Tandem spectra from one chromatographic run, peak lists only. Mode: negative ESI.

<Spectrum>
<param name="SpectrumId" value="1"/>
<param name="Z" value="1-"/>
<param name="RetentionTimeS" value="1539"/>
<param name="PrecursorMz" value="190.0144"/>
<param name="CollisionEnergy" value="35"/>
<mz_array>65.997 114.008 136.014 136.997 164.009 190.014</mz_array>
<intensity_array>1 2 1 1 1 100</intensity_array>
</Spectrum>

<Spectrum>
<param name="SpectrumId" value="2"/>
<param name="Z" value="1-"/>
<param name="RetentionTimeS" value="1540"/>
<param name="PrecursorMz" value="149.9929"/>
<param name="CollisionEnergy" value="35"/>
<mz_array>65.997 97.987 106.003 109.003 121.998 149.993</mz_array>
<intensity_array>2 2 78 2 15 100</intensity_array>
</Spectrum>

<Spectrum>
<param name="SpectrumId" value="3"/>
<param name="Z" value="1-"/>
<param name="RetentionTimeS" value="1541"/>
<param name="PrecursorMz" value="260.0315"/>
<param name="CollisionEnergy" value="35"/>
<mz_array>190.014 206.010 217.026 260.032</mz_array>
<intensity_array>100 4 38 2</intensity_array>
</Spectrum>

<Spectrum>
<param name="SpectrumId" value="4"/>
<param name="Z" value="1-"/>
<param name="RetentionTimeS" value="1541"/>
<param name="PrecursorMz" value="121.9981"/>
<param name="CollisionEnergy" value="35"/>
<mz_array>65.023 65.997 67.000 94.028 121.998</mz_array>
<intensity_array>6 19 13 66 100</intensity_array>
</Spectrum>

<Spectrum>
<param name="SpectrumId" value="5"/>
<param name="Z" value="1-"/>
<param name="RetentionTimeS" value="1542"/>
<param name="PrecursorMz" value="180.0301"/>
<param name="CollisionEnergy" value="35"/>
<mz_array>65.013 65.997 66.016 67.000 109.003 110.006 126.008 137.018 153.019 180.030</mz_array>
<intensity_array>3 2 2 1 2 2 7 1 3 100</intensity_array>
</Spectrum>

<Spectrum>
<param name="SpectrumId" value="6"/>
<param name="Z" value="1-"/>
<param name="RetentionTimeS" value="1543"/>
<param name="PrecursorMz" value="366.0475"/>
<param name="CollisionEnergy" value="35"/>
<mz_array>180.030 190.014 205.025 206.010 246.052 295.047 322.059 323.042 349.022 366.048</mz_array>
<intensity_array>100 11 19 8 8 79 26 27 28 93</intensity_array>
</Spectrum>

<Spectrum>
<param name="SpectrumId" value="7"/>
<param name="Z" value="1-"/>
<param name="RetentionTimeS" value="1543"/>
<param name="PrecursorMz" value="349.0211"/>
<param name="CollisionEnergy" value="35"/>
<mz_array>157.014 165.019 190.014 206.010 266.021 293.032 294.016 321.026 349.020</mz_array>
<intensity_array>7 100 8 5 11 12 23 11 28</intensity_array>
</Spectrum>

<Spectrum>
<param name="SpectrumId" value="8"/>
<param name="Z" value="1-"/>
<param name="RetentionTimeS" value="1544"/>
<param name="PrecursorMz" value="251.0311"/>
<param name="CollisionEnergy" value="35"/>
<mz_array>126.008 153.019 165.019 179.022 180.004 180.030 181.034 206.009 208.025 251.031</mz_array>
<intensity_array>5 10 6 3 2 100 6 45 8 10</intensity_array>
</Spectrum>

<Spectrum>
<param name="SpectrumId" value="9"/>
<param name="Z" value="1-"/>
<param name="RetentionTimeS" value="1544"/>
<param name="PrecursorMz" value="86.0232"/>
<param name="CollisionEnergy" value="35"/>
<mz_array>59.012 86.023</mz_array>
<intensity_array>2 100</intensity_array>
</Spectrum>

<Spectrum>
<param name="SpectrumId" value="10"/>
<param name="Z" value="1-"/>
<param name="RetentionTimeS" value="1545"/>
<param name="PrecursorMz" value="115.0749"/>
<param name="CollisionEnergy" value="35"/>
<mz_array>59.012 71.012 71.049 72.044 72.052 73.039 87.055 89.013 97.028 115.075</mz_array>
<intensity_array>11 2 57 2 2 2 2 5 8 100</intensity_array>
</Spectrum>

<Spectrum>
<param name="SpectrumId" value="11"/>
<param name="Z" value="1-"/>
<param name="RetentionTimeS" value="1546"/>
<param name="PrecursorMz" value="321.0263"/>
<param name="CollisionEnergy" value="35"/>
<mz_array>165.019 166.023 190.014 266.021 293.032 294.036</mz_array>
<intensity_array>100 2 9 13 15 2</intensity_array>
</Spectrum>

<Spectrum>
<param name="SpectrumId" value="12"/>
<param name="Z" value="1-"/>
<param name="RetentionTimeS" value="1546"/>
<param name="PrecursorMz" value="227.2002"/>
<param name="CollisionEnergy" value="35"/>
<mz_array>102.008 128.024 155.007 156.019 156.030 183.030 184.024 200.007 201.004 227.201</mz_array>
<intensity_array>6 8 4 4 7 7 4 6 7 100</intensity_array>
</Spectrum>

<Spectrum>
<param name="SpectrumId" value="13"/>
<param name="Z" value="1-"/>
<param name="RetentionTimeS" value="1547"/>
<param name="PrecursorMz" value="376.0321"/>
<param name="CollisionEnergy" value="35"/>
<mz_array>137.939 169.014 179.022 180.030 190.014 305.032 333.026 348.036 349.019 376.032</mz_array>
<intensity_array>12 7 34 42 28 15 20 9 18 100</intensity_array>
</Spectrum>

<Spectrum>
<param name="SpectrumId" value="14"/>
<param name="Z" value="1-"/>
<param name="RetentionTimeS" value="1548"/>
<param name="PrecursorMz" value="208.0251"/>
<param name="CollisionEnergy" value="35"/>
<mz_array>126.008 153.019 165.019 179.022 180.030 181.014 190.014 206.009 208.025</mz_array>
<intensity_array>6 18 4 29 19 3 1 3 100</intensity_array>
</Spectrum>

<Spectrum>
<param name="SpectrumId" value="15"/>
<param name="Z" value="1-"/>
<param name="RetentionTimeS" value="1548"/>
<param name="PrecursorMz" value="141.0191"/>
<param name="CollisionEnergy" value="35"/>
<mz_array>65.013 65.997 90.008 98.024 111.007 114.008 115.012 115.933 141.019</mz_array>
<intensity_array>17 3 4 2 2 100 4 13 67</intensity_array>
</Spectrum>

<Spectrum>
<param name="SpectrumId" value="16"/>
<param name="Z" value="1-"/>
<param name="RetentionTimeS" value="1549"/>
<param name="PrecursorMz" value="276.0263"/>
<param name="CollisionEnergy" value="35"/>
<mz_array>102.008 178.014 180.030 190.014 194.010 205.026 206.009 240.015 249.016 276.027</mz_array>
<intensity_array>4 5 9 20 3 19 100 3 4 9</intensity_array>
</Spectrum>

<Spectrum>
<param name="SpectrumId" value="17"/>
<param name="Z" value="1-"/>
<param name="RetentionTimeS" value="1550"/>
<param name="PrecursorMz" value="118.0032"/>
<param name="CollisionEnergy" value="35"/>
<mz_array>63.975 65.997 118.003</mz_array>
<intensity_array>1 9 100</intensity_array>
</Spectrum>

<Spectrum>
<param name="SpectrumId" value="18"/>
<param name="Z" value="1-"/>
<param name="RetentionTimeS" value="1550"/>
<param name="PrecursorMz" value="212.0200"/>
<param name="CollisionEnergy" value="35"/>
<mz_array>65.997 88.005 114.008 118.003 139.016 142.003 145.014 169.014 185.009 212.020</mz_array>
<intensity_array>3 5 6 4 26 4 4 7 100 44</intensity_array>
</Spectrum>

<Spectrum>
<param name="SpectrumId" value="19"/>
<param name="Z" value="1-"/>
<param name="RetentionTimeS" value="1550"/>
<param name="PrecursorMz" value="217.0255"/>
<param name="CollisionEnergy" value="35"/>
<mz_array>190.014 217.026</mz_array>
<intensity_array>100 25</intensity_array>
</Spectrum>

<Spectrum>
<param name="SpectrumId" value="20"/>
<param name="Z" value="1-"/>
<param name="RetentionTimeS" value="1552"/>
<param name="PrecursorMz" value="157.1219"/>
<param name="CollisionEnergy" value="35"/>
<mz_array>102.008 113.059 113.096 130.003 157.122</mz_array>
<intensity_array>53 4 2 14 100</intensity_array>
</Spectrum>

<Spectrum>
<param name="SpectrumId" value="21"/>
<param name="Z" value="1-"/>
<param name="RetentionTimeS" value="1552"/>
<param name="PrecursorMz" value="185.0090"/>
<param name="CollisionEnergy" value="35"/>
<mz_array>65.013 65.997 102.008 114.008 130.003 135.944 141.019 142.003 157.998 185.009</mz_array>
<intensity_array>38 27 21 24 6 6 10 10 14 100</intensity_array>
</Spectrum>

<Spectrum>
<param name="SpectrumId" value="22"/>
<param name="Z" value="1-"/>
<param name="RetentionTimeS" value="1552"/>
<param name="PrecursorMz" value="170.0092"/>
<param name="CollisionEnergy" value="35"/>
<mz_array>65.997 90.008 100.986 118.003 127.075 142.122 142.964 144.019 153.091 170.010</mz_array>
<intensity_array>59 17 20 59 15 32 59 100 16 50</intensity_array>
</Spectrum>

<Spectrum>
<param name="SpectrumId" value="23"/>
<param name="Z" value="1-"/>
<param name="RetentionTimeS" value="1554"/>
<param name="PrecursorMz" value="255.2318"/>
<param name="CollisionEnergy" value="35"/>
<mz_array>184.025 255.232</mz_array>
<intensity_array>1 100</intensity_array>
</Spectrum>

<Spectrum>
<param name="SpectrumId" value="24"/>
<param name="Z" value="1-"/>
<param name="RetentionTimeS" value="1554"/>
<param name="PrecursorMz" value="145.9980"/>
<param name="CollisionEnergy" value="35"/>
<mz_array>65.997 67.000 102.008 119.007 145.998</mz_array>
<intensity_array>100 3 8 3 46</intensity_array>
</Spectrum>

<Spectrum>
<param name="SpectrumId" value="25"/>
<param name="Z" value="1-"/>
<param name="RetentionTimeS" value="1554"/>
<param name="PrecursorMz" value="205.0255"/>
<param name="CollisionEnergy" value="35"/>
<mz_array>90.008 102.008 133.998 149.993 161.017 161.993 166.053 177.988 178.014 205.025</mz_array>
<intensity_array>10 71 20 17 4 3 3 4 86 100</intensity_array>
</Spectrum>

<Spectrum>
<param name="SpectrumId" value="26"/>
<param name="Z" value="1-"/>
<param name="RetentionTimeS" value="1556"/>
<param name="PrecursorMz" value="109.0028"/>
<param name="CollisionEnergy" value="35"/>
<mz_array>64.005 65.013 65.997 81.992 109.003</mz_array>
<intensity_array>3 58 100 8 16</intensity_array>
</Spectrum>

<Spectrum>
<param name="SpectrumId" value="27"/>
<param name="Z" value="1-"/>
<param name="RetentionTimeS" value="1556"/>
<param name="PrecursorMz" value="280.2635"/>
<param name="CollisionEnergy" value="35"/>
<mz_array>58.028 180.031 185.009 190.014 202.015 211.025 217.026 218.010 238.037 280.264</mz_array>
<intensity_array>54 3 10 11 4 4 12 7 2 100</intensity_array>
</Spectrum>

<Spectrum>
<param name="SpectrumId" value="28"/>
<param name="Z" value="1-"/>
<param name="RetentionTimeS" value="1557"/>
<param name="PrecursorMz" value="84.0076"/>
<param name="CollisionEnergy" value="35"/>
<mz_array>76.290 81.280 84.007</mz_array>
<intensity_array>23 24 100</intensity_array>
</Spectrum>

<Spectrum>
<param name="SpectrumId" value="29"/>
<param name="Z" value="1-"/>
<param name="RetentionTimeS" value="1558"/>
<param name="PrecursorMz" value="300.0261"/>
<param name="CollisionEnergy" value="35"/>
<mz_array>165.019 180.030 190.014 205.026 206.009 207.017 245.021 272.031 273.015 300.026</mz_array>
<intensity_array>51 24 100 7 60 14 12 9 46 49</intensity_array>
</Spectrum>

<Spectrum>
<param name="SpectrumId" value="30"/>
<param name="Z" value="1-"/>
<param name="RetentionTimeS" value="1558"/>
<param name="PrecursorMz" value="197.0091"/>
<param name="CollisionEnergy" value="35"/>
<mz_array>65.997 102.008 111.018 114.008 118.003 126.008 142.003 169.014 169.998 197.009</mz_array>
<intensity_array>33 100 12 9 8 73 9 41 22 97</intensity_array>
</Spectrum>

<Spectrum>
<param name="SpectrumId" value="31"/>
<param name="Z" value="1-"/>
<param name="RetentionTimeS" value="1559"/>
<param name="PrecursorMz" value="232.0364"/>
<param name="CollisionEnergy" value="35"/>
<mz_array>65.997 102.008 117.008 134.034 136.014 178.014 190.015 205.026 206.011 232.038</mz_array>
<intensity_array>4 15 7 6 7 28 10 51 5 100</intensity_array>
</Spectrum>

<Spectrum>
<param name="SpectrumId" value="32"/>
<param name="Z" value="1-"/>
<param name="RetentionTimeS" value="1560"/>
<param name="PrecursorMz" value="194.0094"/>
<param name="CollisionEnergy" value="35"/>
<mz_array>65.997 102.008 118.004 142.003 164.012 166.014 194.009</mz_array>
<intensity_array>100 47 2 2 4 3 66</intensity_array>
</Spectrum>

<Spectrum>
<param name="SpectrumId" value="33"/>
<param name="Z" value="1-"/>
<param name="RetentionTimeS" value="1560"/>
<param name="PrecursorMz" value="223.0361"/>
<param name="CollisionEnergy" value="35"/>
<mz_array>126.008 153.019 168.030 179.022 180.030 196.025 206.009 223.036</mz_array>
<intensity_array>7 33 4 3 100 3 27 20</intensity_array>
</Spectrum>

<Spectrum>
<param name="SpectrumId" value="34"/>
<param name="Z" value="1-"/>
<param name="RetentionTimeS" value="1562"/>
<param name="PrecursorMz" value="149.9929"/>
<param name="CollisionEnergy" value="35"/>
<mz_array>65.997 97.987 106.003 107.006 121.998 149.993</mz_array>
<intensity_array>3 5 79 2 16 100</intensity_array>
</Spectrum>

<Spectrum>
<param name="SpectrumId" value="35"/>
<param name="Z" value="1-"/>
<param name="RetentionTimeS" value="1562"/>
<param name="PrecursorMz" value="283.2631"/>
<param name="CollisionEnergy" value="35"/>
<mz_array>190.015 228.031 229.025 256.037 283.263</mz_array>
<intensity_array>1 1 1 4 100</intensity_array>
</Spectrum>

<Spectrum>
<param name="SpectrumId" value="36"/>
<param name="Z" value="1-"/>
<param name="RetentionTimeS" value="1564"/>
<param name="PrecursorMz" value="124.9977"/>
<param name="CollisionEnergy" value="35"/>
<mz_array>75.066 81.008 102.968 124.998</mz_array>
<intensity_array>1 2 1 100</intensity_array>
</Spectrum>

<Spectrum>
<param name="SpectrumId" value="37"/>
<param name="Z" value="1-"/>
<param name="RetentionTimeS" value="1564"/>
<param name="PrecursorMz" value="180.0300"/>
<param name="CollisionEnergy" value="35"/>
<mz_array>65.013 65.997 66.016 67.000 109.003 110.006 126.008 137.018 153.019 180.030</mz_array>
<intensity_array>2 2 2 1 1 2 6 1 2 100</intensity_array>
</Spectrum>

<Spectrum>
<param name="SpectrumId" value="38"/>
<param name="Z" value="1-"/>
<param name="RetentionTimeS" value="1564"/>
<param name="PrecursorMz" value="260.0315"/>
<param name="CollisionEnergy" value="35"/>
<mz_array>190.014 206.010 217.026</mz_array>
<intensity_array>100 4 39</intensity_array>
</Spectrum>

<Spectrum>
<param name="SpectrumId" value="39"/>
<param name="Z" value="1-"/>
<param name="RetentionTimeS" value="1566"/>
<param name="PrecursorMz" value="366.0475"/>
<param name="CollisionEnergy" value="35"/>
<mz_array>180.030 190.014 205.025 246.053 295.047 321.027 322.059 323.042 349.021 366.048</mz_array>
<intensity_array>100 11 20 8 87 8 29 28 27 95</intensity_array>
</Spectrum>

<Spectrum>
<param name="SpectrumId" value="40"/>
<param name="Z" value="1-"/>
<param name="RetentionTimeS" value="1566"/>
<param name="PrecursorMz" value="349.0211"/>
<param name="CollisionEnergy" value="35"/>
<mz_array>157.014 165.019 180.030 190.014 206.010 266.021 293.032 294.015 321.026 349.020</mz_array>
<intensity_array>6 100 2 8 5 11 13 22 11 27</intensity_array>
</Spectrum>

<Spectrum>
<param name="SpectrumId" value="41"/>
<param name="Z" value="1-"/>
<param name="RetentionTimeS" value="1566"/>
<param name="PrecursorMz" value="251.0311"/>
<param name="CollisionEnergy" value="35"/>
<mz_array>126.008 153.019 165.019 179.022 180.004 180.030 181.034 206.009 208.025 251.031</mz_array>
<intensity_array>3 11 7 3 2 100 5 44 7 9</intensity_array>
</Spectrum>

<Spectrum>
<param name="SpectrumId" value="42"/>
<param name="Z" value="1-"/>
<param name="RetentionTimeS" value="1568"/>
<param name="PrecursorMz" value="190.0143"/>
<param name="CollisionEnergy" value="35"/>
<mz_array>65.997 114.008 136.998 164.009 190.014</mz_array>
<intensity_array>1 2 1 1 100</intensity_array>
</Spectrum>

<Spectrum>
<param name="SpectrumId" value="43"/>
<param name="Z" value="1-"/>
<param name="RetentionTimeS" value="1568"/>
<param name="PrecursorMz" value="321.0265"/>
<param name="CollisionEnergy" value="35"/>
<mz_array>165.019 190.014 266.021 293.032 294.036</mz_array>
<intensity_array>100 10 13 14 2</intensity_array>
</Spectrum>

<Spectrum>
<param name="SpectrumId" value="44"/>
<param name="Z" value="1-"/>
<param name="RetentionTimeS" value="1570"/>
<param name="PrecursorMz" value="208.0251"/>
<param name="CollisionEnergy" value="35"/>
<mz_array>114.008 126.008 153.019 165.019 179.022 180.030 181.014 190.014 206.009 208.025</mz_array>
<intensity_array>1 6 20 4 30 19 3 1 3 100</intensity_array>
</Spectrum>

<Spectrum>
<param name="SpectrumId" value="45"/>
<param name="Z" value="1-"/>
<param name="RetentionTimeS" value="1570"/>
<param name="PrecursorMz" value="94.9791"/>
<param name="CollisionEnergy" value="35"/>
<mz_array>76.969 94.979</mz_array>
<intensity_array>100 77</intensity_array>
</Spectrum>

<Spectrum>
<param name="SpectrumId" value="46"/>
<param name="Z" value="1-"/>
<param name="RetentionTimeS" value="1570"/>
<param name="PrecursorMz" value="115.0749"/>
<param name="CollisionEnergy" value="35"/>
<mz_array>59.012 71.012 71.049 73.039 74.023 87.055 89.013 97.028 98.023 115.075</mz_array>
<intensity_array>12 3 65 2 3 3 6 8 2 100</intensity_array>
</Spectrum>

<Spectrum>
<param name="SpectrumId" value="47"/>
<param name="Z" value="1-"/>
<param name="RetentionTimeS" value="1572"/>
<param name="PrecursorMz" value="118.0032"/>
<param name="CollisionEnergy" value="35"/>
<mz_array>65.997 87.909 112.991 118.003</mz_array>
<intensity_array>7 1 1 100</intensity_array>
</Spectrum>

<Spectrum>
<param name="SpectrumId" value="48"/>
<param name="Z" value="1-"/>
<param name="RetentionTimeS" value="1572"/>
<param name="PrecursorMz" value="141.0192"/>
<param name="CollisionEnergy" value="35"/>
<mz_array>65.013 65.997 90.008 97.987 111.007 114.008 115.012 115.933 141.019</mz_array>
<intensity_array>19 4 4 2 2 100 3 13 74</intensity_array>
</Spectrum>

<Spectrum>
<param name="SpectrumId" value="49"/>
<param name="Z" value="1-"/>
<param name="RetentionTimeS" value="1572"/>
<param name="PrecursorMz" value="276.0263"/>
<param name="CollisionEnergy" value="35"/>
<mz_array>102.008 178.014 180.030 181.014 190.014 194.009 205.026 206.010 249.017 276.027</mz_array>
<intensity_array>3 4 7 3 19 3 14 100 4 9</intensity_array>
</Spectrum>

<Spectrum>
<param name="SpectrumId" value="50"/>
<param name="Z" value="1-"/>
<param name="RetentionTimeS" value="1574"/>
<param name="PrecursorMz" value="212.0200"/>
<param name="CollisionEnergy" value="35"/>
<mz_array>65.997 88.005 114.008 118.003 139.016 142.003 145.014 169.014 185.009 212.020</mz_array>
<intensity_array>3 4 7 4 25 5 3 8 100 44</intensity_array>
</Spectrum>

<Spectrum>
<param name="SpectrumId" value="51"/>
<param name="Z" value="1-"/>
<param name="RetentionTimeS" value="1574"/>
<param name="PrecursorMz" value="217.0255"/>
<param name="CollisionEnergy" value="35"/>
<mz_array>190.014 217.026</mz_array>
<intensity_array>100 25</intensity_array>
</Spectrum>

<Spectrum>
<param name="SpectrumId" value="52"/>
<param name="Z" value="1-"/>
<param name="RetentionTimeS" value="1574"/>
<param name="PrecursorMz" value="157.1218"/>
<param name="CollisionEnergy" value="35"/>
<mz_array>102.008 113.059 113.095 130.003 139.075 157.122</mz_array>
<intensity_array>57 4 2 15 1 100</intensity_array>
</Spectrum>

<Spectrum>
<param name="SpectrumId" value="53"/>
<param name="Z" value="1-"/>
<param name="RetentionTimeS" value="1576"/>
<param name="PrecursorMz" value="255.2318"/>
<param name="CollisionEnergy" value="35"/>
<mz_array>229.025 255.232</mz_array>
<intensity_array>1 100</intensity_array>
</Spectrum>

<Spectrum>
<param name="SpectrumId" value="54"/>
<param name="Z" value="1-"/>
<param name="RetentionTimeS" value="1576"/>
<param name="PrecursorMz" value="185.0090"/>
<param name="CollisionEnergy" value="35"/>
<mz_array>65.013 65.997 102.008 114.008 130.003 135.944 141.019 142.003 157.998 185.009</mz_array>
<intensity_array>39 23 19 24 6 6 9 11 13 100</intensity_array>
</Spectrum>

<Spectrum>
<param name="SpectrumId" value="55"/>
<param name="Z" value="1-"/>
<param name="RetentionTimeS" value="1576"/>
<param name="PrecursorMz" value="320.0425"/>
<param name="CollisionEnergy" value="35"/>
<mz_array>141.019 165.019 190.014 222.005 255.030 266.021 279.028 293.032 304.024 320.043</mz_array>
<intensity_array>1 23 12 1 2 4 2 19 9 100</intensity_array>
</Spectrum>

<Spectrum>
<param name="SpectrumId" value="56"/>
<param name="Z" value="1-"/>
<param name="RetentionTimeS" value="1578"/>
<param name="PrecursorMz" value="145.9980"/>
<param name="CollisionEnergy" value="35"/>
<mz_array>65.997 67.000 102.008 119.007 145.998</mz_array>
<intensity_array>100 3 8 3 41</intensity_array>
</Spectrum>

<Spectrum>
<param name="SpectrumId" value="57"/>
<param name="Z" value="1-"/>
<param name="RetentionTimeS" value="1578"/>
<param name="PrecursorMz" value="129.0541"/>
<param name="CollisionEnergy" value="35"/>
<mz_array>57.033 59.012 65.997 71.012 83.049 85.064 88.039 101.071 111.044 129.054</mz_array>
<intensity_array>12 41 22 6 19 38 10 6 26 100</intensity_array>
</Spectrum>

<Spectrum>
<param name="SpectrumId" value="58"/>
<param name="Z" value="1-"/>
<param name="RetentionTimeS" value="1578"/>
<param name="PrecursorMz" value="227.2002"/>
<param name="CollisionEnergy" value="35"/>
<mz_array>102.008 128.024 155.007 156.030 172.997 183.030 184.023 200.007 201.004 227.201</mz_array>
<intensity_array>5 6 4 6 4 7 4 6 9 100</intensity_array>
</Spectrum>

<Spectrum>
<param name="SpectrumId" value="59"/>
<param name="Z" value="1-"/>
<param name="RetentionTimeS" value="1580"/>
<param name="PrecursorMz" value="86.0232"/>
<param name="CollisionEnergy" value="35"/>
<mz_array>55.028 59.012 86.023</mz_array>
<intensity_array>1 3 100</intensity_array>
</Spectrum>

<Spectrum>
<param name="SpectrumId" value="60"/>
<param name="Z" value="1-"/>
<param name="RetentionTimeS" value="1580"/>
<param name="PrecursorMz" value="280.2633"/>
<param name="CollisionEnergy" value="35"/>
<mz_array>58.028 185.009 190.015 202.015 211.025 217.025 218.009 237.004 238.036 280.264</mz_array>
<intensity_array>59 13 13 6 4 10 9 3 4 100</intensity_array>
</Spectrum>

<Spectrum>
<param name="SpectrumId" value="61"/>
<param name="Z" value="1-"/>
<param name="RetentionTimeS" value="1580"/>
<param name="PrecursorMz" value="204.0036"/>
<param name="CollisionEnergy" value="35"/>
<mz_array>65.997 89.013 90.008 102.008 116.024 117.008 133.998 160.014 178.014 204.003</mz_array>
<intensity_array>11 100 12 16 13 18 17 93 17 19</intensity_array>
</Spectrum>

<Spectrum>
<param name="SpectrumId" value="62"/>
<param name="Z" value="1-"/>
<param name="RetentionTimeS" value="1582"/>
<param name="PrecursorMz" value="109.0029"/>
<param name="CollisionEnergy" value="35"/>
<mz_array>64.005 65.013 65.997 81.992 109.003</mz_array>
<intensity_array>3 57 100 7 18</intensity_array>
</Spectrum>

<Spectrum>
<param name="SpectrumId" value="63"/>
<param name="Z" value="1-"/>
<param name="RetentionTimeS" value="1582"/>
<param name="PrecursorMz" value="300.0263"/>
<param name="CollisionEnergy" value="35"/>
<mz_array>165.019 180.030 190.014 205.026 206.009 207.018 245.021 272.032 273.016 300.026</mz_array>
<intensity_array>53 29 100 8 67 15 18 11 50 55</intensity_array>
</Spectrum>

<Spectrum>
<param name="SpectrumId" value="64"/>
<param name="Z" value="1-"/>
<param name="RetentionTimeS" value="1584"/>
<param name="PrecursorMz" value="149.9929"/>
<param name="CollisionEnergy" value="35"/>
<mz_array>65.997 97.987 106.003 121.998 149.993</mz_array>
<intensity_array>3 6 76 15 100</intensity_array>
</Spectrum>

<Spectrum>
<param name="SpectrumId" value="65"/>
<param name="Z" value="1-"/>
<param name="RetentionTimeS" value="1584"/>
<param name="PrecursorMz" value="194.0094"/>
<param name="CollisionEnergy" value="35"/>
<mz_array>65.997 102.008 118.003 142.003 164.011 166.015 194.009</mz_array>
<intensity_array>100 44 2 3 3 3 66</intensity_array>
</Spectrum>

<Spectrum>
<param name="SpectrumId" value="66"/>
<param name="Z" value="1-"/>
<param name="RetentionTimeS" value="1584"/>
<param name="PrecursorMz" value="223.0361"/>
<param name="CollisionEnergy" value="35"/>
<mz_array>126.008 153.019 168.030 179.022 180.030 196.025 206.010 223.036</mz_array>
<intensity_array>7 35 5 3 100 3 27 23</intensity_array>
</Spectrum>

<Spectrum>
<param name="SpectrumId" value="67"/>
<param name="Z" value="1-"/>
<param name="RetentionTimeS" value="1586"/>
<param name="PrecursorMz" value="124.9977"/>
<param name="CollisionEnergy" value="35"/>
<mz_array>124.998</mz_array>
<intensity_array>100</intensity_array>
</Spectrum>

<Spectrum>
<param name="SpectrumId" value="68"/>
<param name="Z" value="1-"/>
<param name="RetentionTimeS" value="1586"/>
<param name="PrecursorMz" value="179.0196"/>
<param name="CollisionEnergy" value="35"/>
<mz_array>65.013 65.997 93.008 108.019 109.003 126.008 136.014 152.008 161.993 179.022</mz_array>
<intensity_array>100 52 5 18 79 3 44 4 3 9</intensity_array>
</Spectrum>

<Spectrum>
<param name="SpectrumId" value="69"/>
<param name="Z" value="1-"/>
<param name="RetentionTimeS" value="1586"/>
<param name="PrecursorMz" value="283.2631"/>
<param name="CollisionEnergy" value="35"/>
<mz_array>190.014 229.027 256.037 283.263</mz_array>
<intensity_array>1 1 4 100</intensity_array>
</Spectrum>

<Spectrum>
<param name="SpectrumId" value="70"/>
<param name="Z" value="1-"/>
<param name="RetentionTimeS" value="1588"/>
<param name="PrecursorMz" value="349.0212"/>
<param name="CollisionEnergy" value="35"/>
<mz_array>157.014 165.019 190.014 206.009 266.021 293.032 294.015 321.026 349.020</mz_array>
<intensity_array>6 100 9 5 10 13 23 11 28</intensity_array>
</Spectrum>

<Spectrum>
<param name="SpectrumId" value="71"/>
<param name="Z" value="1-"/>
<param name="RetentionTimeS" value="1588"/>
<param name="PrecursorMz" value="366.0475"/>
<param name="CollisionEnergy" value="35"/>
<mz_array>180.030 190.014 205.025 206.009 295.047 321.026 322.059 323.042 349.022 366.048</mz_array>
<intensity_array>100 10 19 9 82 7 23 30 27 95</intensity_array>
</Spectrum>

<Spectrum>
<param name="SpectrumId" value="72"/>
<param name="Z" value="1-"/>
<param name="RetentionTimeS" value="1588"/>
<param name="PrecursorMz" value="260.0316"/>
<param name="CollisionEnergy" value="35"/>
<mz_array>190.014 206.009 217.026 260.032</mz_array>
<intensity_array>100 4 38 2</intensity_array>
</Spectrum>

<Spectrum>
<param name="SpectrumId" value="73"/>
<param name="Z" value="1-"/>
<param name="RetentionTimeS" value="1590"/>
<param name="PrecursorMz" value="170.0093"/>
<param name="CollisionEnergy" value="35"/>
<mz_array>65.997 90.008 100.986 118.003 127.075 142.122 142.964 144.019 153.090 170.010</mz_array>
<intensity_array>63 17 16 61 18 36 44 100 20 66</intensity_array>
</Spectrum>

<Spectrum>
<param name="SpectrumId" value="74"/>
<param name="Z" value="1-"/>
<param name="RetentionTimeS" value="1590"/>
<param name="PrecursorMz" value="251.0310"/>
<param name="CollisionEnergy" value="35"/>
<mz_array>126.008 153.019 165.019 179.023 180.004 180.030 181.034 206.010 208.025 251.031</mz_array>
<intensity_array>4 10 6 2 3 100 5 42 8 11</intensity_array>
</Spectrum>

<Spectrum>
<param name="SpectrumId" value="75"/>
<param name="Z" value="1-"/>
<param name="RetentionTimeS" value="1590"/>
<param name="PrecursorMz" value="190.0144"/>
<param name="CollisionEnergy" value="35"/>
<mz_array>65.997 114.008 136.014 136.998 164.009 190.014</mz_array>
<intensity_array>1 2 1 1 1 100</intensity_array>
</Spectrum>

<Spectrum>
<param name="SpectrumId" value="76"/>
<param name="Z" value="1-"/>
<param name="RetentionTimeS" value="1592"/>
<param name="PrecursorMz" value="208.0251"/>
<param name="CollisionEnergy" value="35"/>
<mz_array>126.008 153.019 165.019 179.022 180.030 181.014 190.014 206.010 208.025</mz_array>
<intensity_array>6 20 4 27 19 3 1 3 100</intensity_array>
</Spectrum>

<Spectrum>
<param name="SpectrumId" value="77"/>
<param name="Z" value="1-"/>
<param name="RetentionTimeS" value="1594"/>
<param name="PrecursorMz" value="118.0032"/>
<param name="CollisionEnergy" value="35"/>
<mz_array>59.086 65.997 72.056 73.932 118.003</mz_array>
<intensity_array>1 7 1 1 100</intensity_array>
</Spectrum>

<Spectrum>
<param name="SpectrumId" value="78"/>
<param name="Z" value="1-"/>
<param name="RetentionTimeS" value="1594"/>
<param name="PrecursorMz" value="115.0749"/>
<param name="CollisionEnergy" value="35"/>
<mz_array>59.012 69.033 71.049 73.039 74.023 87.055 89.013 97.028 98.023 115.075</mz_array>
<intensity_array>11 2 67 3 2 2 6 9 2 100</intensity_array>
</Spectrum>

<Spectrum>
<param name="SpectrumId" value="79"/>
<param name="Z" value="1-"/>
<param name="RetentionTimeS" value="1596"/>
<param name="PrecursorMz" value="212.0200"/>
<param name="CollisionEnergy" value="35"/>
<mz_array>65.997 88.005 114.008 118.003 139.016 142.003 145.014 169.014 185.009 212.020</mz_array>
<intensity_array>4 4 6 3 26 4 4 7 100 45</intensity_array>
</Spectrum>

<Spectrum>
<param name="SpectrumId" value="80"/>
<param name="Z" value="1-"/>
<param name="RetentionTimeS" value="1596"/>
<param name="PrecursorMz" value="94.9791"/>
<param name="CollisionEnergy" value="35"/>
<mz_array>76.969 94.979</mz_array>
<intensity_array>100 78</intensity_array>
</Spectrum>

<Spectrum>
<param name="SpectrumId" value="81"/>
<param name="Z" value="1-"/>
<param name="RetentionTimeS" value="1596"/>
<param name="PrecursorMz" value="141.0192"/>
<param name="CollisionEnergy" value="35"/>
<mz_array>65.013 65.997 90.008 111.007 114.008 115.012 115.933 141.019</mz_array>
<intensity_array>18 4 3 2 100 3 13 76</intensity_array>
</Spectrum>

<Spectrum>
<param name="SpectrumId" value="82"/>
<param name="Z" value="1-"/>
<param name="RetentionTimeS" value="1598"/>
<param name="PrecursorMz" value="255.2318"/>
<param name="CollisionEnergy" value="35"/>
<mz_array>190.014 255.232</mz_array>
<intensity_array>1 100</intensity_array>
</Spectrum>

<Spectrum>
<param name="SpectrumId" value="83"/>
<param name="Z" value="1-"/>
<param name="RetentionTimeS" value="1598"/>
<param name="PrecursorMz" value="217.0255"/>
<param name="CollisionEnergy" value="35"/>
<mz_array>190.014 217.026</mz_array>
<intensity_array>100 24</intensity_array>
</Spectrum>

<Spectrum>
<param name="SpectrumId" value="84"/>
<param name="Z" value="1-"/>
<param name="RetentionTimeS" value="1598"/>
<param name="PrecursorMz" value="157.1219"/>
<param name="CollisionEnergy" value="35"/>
<mz_array>102.008 113.059 113.096 130.003 157.122</mz_array>
<intensity_array>59 4 2 15 100</intensity_array>
</Spectrum>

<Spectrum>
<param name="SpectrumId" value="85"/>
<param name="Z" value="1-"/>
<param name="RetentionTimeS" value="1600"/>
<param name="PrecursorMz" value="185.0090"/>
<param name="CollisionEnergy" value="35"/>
<mz_array>65.013 65.997 102.008 114.008 130.003 135.943 141.019 142.003 157.998 185.009</mz_array>
<intensity_array>38 25 19 25 5 6 10 10 13 100</intensity_array>
</Spectrum>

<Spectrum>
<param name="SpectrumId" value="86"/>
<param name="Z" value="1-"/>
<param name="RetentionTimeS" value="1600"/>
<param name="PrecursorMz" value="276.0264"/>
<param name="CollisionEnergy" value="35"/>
<mz_array>102.008 178.014 180.030 181.014 190.014 194.009 205.026 206.009 249.016 276.027</mz_array>
<intensity_array>3 4 8 3 22 4 20 100 5 12</intensity_array>
</Spectrum>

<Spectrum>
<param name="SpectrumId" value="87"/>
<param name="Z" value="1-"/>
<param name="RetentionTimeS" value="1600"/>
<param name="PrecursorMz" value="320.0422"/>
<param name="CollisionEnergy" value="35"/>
<mz_array>165.019 180.017 190.014 222.004 266.021 279.029 293.006 293.032 304.024 320.042</mz_array>
<intensity_array>23 2 12 1 5 2 1 20 8 100</intensity_array>
</Spectrum>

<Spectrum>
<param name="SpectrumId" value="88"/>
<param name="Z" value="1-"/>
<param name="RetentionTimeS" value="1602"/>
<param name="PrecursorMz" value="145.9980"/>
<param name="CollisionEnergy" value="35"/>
<mz_array>65.997 67.000 102.008 145.998</mz_array>
<intensity_array>100 3 10 45</intensity_array>
</Spectrum>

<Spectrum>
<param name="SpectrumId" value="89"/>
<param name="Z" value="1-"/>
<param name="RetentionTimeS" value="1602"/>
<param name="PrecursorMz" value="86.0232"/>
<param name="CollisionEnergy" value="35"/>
<mz_array>59.012 82.964 86.023</mz_array>
<intensity_array>1 1 100</intensity_array>
</Spectrum>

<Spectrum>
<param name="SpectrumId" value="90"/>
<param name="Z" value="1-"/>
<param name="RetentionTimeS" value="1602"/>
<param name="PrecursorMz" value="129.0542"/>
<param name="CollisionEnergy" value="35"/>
<mz_array>57.033 59.012 65.997 71.012 83.049 85.064 87.055 88.039 111.044 129.054</mz_array>
<intensity_array>15 44 28 6 21 32 5 9 28 100</intensity_array>
</Spectrum>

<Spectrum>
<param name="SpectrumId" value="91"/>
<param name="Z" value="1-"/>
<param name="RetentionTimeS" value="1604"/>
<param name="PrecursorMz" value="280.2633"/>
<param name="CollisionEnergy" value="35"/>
<mz_array>58.028 185.009 190.015 202.015 211.025 217.026 218.009 236.020 237.004 280.264</mz_array>
<intensity_array>63 11 12 6 4 12 9 3 3 100</intensity_array>
</Spectrum>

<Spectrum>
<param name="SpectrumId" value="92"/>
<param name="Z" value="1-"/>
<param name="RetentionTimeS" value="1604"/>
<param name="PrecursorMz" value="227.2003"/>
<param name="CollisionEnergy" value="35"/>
<mz_array>102.008 128.024 155.007 156.030 157.998 183.030 184.024 200.008 201.004 227.201</mz_array>
<intensity_array>5 7 5 6 4 5 4 6 10 100</intensity_array>
</Spectrum>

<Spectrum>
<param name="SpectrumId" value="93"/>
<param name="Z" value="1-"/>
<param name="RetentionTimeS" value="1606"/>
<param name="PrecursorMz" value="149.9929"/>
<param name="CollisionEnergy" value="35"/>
<mz_array>65.997 97.987 106.003 107.006 121.998 123.912 149.993</mz_array>
<intensity_array>2 4 74 3 12 2 100</intensity_array>
</Spectrum>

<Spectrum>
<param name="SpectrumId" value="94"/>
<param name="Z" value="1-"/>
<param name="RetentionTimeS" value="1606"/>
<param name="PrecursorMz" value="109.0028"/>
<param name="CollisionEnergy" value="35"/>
<mz_array>64.005 65.013 65.997 81.992 109.003</mz_array>
<intensity_array>4 58 100 7 18</intensity_array>
</Spectrum>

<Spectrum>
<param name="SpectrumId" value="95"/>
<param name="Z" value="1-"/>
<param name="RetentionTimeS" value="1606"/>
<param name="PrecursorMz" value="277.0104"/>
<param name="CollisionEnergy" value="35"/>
<mz_array>79.956 102.008 178.014 190.014 206.009 207.013 277.010</mz_array>
<intensity_array>3 2 3 4 100 7 15</intensity_array>
</Spectrum>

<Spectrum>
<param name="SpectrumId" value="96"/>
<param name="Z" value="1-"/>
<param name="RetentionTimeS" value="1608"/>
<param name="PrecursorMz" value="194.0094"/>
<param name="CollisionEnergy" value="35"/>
<mz_array>65.997 102.008 118.003 142.003 164.012 166.015 194.009</mz_array>
<intensity_array>100 48 2 3 3 3 70</intensity_array>
</Spectrum>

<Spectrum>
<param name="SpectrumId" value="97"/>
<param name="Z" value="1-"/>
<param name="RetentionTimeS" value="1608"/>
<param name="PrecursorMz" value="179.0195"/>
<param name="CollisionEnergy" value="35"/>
<mz_array>65.013 65.997 93.008 108.019 109.003 126.008 136.014 152.008 161.993 179.022</mz_array>
<intensity_array>100 50 5 18 80 3 46 5 4 11</intensity_array>
</Spectrum>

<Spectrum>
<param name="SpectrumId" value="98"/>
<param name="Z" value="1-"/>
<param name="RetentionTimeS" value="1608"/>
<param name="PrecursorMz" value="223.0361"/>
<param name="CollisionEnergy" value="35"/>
<mz_array>126.008 153.019 168.030 179.022 180.030 196.026 206.009 223.036</mz_array>
<intensity_array>8 34 5 3 100 3 28 21</intensity_array>
</Spectrum>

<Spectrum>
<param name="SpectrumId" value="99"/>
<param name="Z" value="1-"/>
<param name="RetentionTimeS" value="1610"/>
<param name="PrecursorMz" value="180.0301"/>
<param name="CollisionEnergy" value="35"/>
<mz_array>65.013 65.997 66.016 67.000 109.003 110.006 126.008 137.017 153.019 180.030</mz_array>
<intensity_array>2 1 2 1 1 2 7 1 3 100</intensity_array>
</Spectrum>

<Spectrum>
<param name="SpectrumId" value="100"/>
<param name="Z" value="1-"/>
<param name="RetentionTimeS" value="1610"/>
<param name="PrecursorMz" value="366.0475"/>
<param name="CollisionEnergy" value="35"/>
<mz_array>180.030 190.014 205.025 206.010 246.052 295.047 322.059 323.042 349.022 366.048</mz_array>
<intensity_array>100 11 21 7 7 78 24 31 28 95</intensity_array>
</Spectrum>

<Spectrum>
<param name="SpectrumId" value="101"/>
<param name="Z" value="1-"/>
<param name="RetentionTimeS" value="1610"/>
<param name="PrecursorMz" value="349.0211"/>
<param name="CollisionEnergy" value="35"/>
<mz_array>157.014 165.019 190.014 206.010 266.021 279.029 293.032 294.016 321.026 349.020</mz_array>
<intensity_array>6 100 8 5 11 3 14 22 11 27</intensity_array>
</Spectrum>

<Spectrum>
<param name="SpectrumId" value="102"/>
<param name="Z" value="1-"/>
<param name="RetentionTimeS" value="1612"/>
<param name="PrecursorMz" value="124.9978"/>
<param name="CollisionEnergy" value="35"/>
<mz_array>75.059 81.008 93.939 124.998</mz_array>
<intensity_array>1 1 1 100</intensity_array>
</Spectrum>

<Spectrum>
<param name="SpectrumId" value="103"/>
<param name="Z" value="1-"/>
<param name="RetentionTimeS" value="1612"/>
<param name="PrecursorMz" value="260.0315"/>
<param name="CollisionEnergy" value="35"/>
<mz_array>190.014 206.009 217.026 260.032</mz_array>
<intensity_array>100 4 40 2</intensity_array>
</Spectrum>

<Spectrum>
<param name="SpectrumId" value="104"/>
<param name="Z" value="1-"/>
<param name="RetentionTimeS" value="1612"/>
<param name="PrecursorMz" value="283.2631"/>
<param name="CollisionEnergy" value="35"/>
<mz_array>190.014 217.026 229.026 256.037 283.263</mz_array>
<intensity_array>1 1 1 5 100</intensity_array>
</Spectrum>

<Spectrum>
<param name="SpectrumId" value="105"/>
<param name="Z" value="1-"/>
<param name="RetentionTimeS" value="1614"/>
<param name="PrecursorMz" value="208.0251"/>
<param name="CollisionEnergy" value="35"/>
<mz_array>126.008 153.019 165.019 179.022 180.030 181.014 190.014 206.009 208.025</mz_array>
<intensity_array>6 18 4 29 19 3 1 3 100</intensity_array>
</Spectrum>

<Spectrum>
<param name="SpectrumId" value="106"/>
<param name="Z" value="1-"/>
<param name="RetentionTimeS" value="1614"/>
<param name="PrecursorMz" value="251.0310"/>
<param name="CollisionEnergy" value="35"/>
<mz_array>126.008 153.019 165.019 180.004 180.030 181.007 181.033 206.009 208.026 251.031</mz_array>
<intensity_array>4 10 6 3 100 3 4 42 8 11</intensity_array>
</Spectrum>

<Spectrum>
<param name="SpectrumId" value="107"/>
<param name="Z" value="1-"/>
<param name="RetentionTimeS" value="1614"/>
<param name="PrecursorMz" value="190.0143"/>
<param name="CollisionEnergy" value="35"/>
<mz_array>65.997 114.008 136.998 164.010 190.014</mz_array>
<intensity_array>1 2 2 1 100</intensity_array>
</Spectrum>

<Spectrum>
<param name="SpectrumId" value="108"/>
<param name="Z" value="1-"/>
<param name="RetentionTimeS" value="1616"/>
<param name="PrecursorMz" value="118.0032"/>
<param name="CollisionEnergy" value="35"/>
<mz_array>64.883 65.997 118.003</mz_array>
<intensity_array>1 8 100</intensity_array>
</Spectrum>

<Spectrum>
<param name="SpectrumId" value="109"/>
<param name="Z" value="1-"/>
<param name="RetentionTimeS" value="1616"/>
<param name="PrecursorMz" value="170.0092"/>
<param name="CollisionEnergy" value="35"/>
<mz_array>65.997 89.013 90.008 100.986 102.008 118.003 142.122 142.964 144.019 170.010</mz_array>
<intensity_array>68 16 15 17 15 47 33 53 100 60</intensity_array>
</Spectrum>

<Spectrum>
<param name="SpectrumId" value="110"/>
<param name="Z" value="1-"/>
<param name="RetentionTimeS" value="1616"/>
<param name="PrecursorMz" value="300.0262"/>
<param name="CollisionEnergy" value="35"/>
<mz_array>165.019 180.030 190.014 205.026 206.010 207.017 245.020 272.032 273.015 300.026</mz_array>
<intensity_array>53 24 100 8 69 16 17 13 47 50</intensity_array>
</Spectrum>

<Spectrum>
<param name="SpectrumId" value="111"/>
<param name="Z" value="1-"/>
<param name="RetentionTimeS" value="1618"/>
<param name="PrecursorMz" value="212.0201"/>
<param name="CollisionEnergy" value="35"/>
<mz_array>65.997 88.005 114.008 118.003 139.016 142.003 145.014 169.014 185.009 212.020</mz_array>
<intensity_array>4 6 6 4 26 4 3 7 100 45</intensity_array>
</Spectrum>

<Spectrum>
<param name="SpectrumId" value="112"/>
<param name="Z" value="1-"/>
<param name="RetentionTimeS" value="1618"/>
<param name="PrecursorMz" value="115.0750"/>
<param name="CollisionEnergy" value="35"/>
<mz_array>59.012 69.033 71.012 71.049 73.039 87.055 89.013 97.028 98.023 115.075</mz_array>
<intensity_array>13 2 4 70 2 3 8 10 2 100</intensity_array>
</Spectrum>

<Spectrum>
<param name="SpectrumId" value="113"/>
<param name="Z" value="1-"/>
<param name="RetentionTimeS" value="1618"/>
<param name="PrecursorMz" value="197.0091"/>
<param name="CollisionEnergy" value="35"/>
<mz_array>65.997 102.008 111.018 114.008 118.003 126.008 142.003 169.014 169.998 197.009</mz_array>
<intensity_array>28 100 13 9 10 68 9 19 23 90</intensity_array>
</Spectrum>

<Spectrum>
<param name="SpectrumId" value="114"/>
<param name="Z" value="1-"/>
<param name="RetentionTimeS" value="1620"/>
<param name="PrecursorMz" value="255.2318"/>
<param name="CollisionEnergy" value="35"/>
<mz_array>184.025 190.015 255.232</mz_array>
<intensity_array>1 1 100</intensity_array>
</Spectrum>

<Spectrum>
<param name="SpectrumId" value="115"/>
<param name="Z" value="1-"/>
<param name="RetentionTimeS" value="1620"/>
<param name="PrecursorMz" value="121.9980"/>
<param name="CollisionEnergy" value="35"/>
<mz_array>54.080 61.944 65.997 66.000 66.034 67.000 85.098 93.907 94.028 121.998</mz_array>
<intensity_array>5 5 22 5 7 13 6 5 76 100</intensity_array>
</Spectrum>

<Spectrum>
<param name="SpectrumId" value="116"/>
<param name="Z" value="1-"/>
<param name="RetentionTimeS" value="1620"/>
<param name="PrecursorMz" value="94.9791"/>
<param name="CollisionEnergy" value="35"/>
<mz_array>76.969 94.979</mz_array>
<intensity_array>100 84</intensity_array>
</Spectrum>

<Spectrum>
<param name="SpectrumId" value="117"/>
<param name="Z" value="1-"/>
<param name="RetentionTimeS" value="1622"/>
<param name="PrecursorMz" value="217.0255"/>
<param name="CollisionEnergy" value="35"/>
<mz_array>190.014 191.018 217.026</mz_array>
<intensity_array>100 2 23</intensity_array>
</Spectrum>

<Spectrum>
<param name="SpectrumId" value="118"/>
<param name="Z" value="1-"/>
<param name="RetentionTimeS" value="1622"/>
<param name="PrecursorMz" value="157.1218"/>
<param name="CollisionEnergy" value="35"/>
<mz_array>102.008 113.059 113.095 130.003 157.122</mz_array>
<intensity_array>58 5 2 17 100</intensity_array>
</Spectrum>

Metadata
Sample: a blank or control run
